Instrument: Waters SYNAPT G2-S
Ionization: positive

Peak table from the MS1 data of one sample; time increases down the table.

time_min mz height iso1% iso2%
1.07 396.086 6.2e2 - -
1.07 258.133 6.1e2 - -
1.07 128.082 5.9e2 - -
1.07 106.065 5.5e2 - -
1.07 553.292 5.3e2 - -
1.07 172.108 5.3e2 - -
1.07 449.102 4.8e2 - -
1.07 214.123 4.4e2 - -
1.07 194.093 4.2e2 - -
1.08 236.123 2.2e3 - -
1.08 136.087 2.2e3 - -
1.08 303.133 1.9e3 - -
1.08 292.152 1.9e3 - -
1.08 308.146 1.7e3 - -
1.08 146.071 1.7e3 - -
1.08 228.123 1.3e3 - -
1.08 240.122 1.3e3 - -
1.08 175.087 1.2e3 - -
1.08 280.152 9.7e2 - -
1.08 235.057 9.2e2 - -
1.08 157.097 8.8e2 - -
1.08 413.214 8.8e2 - -
1.08 335.100 8.4e2 - -
1.08 413.121 8.0e2 - -
1.08 126.066 7.4e2 - -
1.08 284.149 6.9e2 - -
1.08 417.132 6.4e2 - -
1.08 302.196 6.1e2 - -
1.08 288.122 4.6e2 - -
1.11 160.097 2.3e3 - -
1.11 180.088 2.1e3 - -
1.11 282.118 1.8e3 - -
1.11 327.141 1.7e3 - -
1.11 228.063 1.4e3 - -
1.11 267.078 1.2e3 - -
1.11 179.081 1.1e3 - -
1.11 265.079 1.1e3 - -
1.11 214.107 1.0e3 - -
1.11 274.128 9.3e2 - -
1.11 381.114 6.4e2 - -
1.11 331.128 6.2e2 - -
1.11 230.102 6.0e2 - -
1.11 265.124 5.7e2 - -
1.11 252.108 5.4e2 - -
1.11 365.113 5.2e2 - -
1.11 373.124 4.6e2 - -
1.11 244.081 4.4e2 - -
1.11 216.122 4.1e2 - -
1.13 319.126 2.0e3 - -
1.13 329.193 2.0e3 - -
1.13 230.079 1.1e3 - -
1.13 355.171 1.1e3 - -
1.13 357.151 9.9e2 - -
1.13 403.137 8.7e2 - -
1.13 285.135 8.1e2 - -
1.13 253.062 7.1e2 - -
1.13 293.154 7.0e2 - -
1.13 200.073 5.6e2 - -
1.13 283.052 4.8e2 - -
1.13 201.124 4.7e2 - -
1.15 253.119 1.8e3 - -
1.15 317.038 1.5e3 - -
1.15 351.104 1.4e3 - -
1.15 248.114 1.4e3 - -
1.15 325.089 1.2e3 - -
1.15 212.092 1.1e3 - -
1.15 244.094 1.0e3 - -
1.15 226.107 1.0e3 - -
1.15 267.140 1.0e3 - -
1.15 427.173 7.3e2 - -
1.15 224.067 7.1e2 - -
1.15 365.106 6.8e2 - -
1.15 365.156 6.5e2 - -
1.15 283.126 6.3e2 - -
1.15 367.077 6.2e2 - -
1.15 336.103 6.2e2 - -
1.15 161.071 6.0e2 - -
1.15 380.094 6.0e2 - -
1.15 268.095 5.8e2 - -
1.15 348.113 5.7e2 - -
1.15 371.166 5.2e2 - -
1.15 137.070 4.8e2 - -
1.15 413.177 4.1e2 - -
1.15 203.081 4.0e2 - -
1.16 441.114 2.1e3 31 -
1.16 270.076 1.6e3 - -
1.16 299.159 1.4e3 - -
1.16 387.162 1.3e3 - -
1.16 252.086 8.4e2 - -
1.16 156.082 8.0e2 - -
1.16 327.177 6.5e2 - -
1.16 251.063 5.4e2 - -
1.16 261.123 5.2e2 - -
1.16 425.177 4.6e2 - -
1.18 212.124 2.2e3 - -
1.18 355.099 2.0e3 - -
1.18 197.092 1.0e3 - -
1.18 113.071 7.8e2 - -
1.18 433.122 7.5e2 - -
1.18 216.064 7.0e2 - -
1.18 317.152 6.8e2 - -
1.18 383.131 6.0e2 - -
1.18 269.080 5.5e2 - -
1.18 298.099 4.5e2 - -
1.18 353.120 4.1e2 - -
1.20 237.134 1.1e3 - -
1.20 273.076 9.0e2 - -
1.20 193.072 7.4e2 - -
1.20 290.099 6.3e2 - -
1.20 260.126 6.1e2 - -
1.20 421.122 6.0e2 - -
1.20 315.139 5.8e2 - -
1.20 290.122 5.8e2 - -
1.20 110.035 5.3e2 - -
1.20 320.129 5.2e2 - -
1.20 238.127 5.2e2 - -
1.20 309.110 5.1e2 - -
1.20 282.108 4.8e2 - -
1.20 247.109 4.1e2 - -
1.20 472.103 4.0e2 - -
1.21 168.096 2.3e3 - -
1.21 120.056 1.7e3 - -
1.21 284.110 1.7e3 27 -
1.21 122.024 1.2e3 - -
1.21 156.084 9.5e2 - -
1.21 288.083 9.3e2 - -
1.21 276.083 9.2e2 - -
1.21 315.103 8.6e2 - -
1.21 195.149 7.6e2 - -
1.21 456.124 7.3e2 - -
1.21 234.113 5.5e2 - -
1.23 417.117 1.9e3 29 -
1.23 285.075 1.4e3 - -
1.23 242.102 1.4e3 - -
1.23 270.095 8.5e2 - -
1.23 439.099 8.0e2 - -
1.23 358.148 8.0e2 - -
1.23 221.090 7.1e2 - -
1.23 304.115 4.9e2 - -
1.23 300.084 4.6e2 - -
1.23 222.098 4.5e2 - -
1.23 316.148 4.4e2 - -
1.25 187.123 1.6e3 - -
1.25 226.068 1.1e3 - -
1.25 143.041 9.1e2 - -
1.25 178.098 8.4e2 - -
1.25 304.060 8.1e2 - -
1.25 374.121 7.6e2 - -
1.25 232.095 7.3e2 - -
1.27 321.060 1.4e3 - -
1.27 229.119 7.0e2 - -
1.27 100.036 5.8e2 - -
1.27 385.144 4.7e2 - -
1.27 231.141 4.7e2 - -
1.28 170.081 2.2e3 - -
1.28 397.146 1.5e3 - -
1.28 305.087 1.4e3 - -
1.28 308.085 1.0e3 - -
1.28 280.095 9.1e2 - -
1.28 426.158 7.8e2 - -
1.28 309.106 7.4e2 - -
1.28 401.155 7.3e2 - -
1.28 269.112 7.2e2 - -
1.28 327.192 6.3e2 - -
1.28 389.156 6.2e2 - -
1.28 328.146 6.1e2 - -
1.28 198.075 5.7e2 - -
1.28 111.092 5.1e2 - -
1.28 241.120 5.0e2 - -
1.28 209.095 4.8e2 - -
1.28 186.124 4.6e2 - -
1.28 189.102 4.0e2 - -
1.30 239.102 1.3e3 - -
1.30 272.112 1.0e3 - -
1.30 195.076 9.7e2 - -
1.30 284.092 9.3e2 - -
1.30 246.112 8.2e2 - -
1.30 190.134 8.1e2 - -
1.30 306.042 7.9e2 - -
1.30 295.150 7.5e2 - -
1.30 326.137 7.2e2 - -
1.30 417.132 6.7e2 - -
1.30 227.101 6.4e2 - -
1.30 139.038 6.3e2 - -
1.30 297.169 5.5e2 - -
1.30 337.162 5.5e2 - -
1.30 205.120 4.9e2 - -
1.30 319.162 4.9e2 - -
1.30 192.088 4.8e2 - -
1.30 148.097 4.7e2 - -
1.30 300.162 4.7e2 - -
1.32 289.116 2.3e3 - -
1.32 246.023 2.2e3 - -
1.32 327.047 2.0e3 - -
1.32 329.156 1.5e3 - -
1.32 411.197 1.5e3 - -
1.32 134.071 1.5e3 - -
1.32 249.069 1.4e3 - -
1.32 301.125 1.3e3 - -
1.32 231.170 1.1e3 - -
